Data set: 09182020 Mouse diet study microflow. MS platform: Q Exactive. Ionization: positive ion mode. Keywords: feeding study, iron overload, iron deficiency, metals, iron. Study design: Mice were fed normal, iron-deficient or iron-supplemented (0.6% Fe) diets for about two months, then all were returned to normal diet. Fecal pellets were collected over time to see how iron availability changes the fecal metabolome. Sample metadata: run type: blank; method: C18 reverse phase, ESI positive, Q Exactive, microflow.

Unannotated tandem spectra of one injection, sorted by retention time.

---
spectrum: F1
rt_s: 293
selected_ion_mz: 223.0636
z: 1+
masses: [75.0125,91.0577,112.9671,140.9616,149.0231,158.9717,160.0158,171.0131,176.9807,179.0551,181.9863,194.9913,197.0662,199.9965,207.0328,209.0117,210.9905,223.0636]
heights: [36,52,139,189,83,167,37,78,757,37,114,78,56,869,97,95,51,1000]

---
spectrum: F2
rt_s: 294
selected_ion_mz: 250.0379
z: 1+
masses: [185.9276,186.9356,203.9382,208.9436,226.9543,226.9765,227.0219,227.0412,229.0009,247.0117,250.0375]
heights: [407,41,461,1000,817,53,623,258,721,167,44]

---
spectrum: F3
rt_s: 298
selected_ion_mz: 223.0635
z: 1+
masses: [91.0579,112.9671,140.9617,149.0228,158.9718,171.0143,176.9807,181.9861,192.9801,194.9910,197.0662,199.9964,207.0317,209.0111,210.9908,223.0637]
heights: [35,70,76,15,70,34,267,52,17,37,20,322,65,73,27,1000]
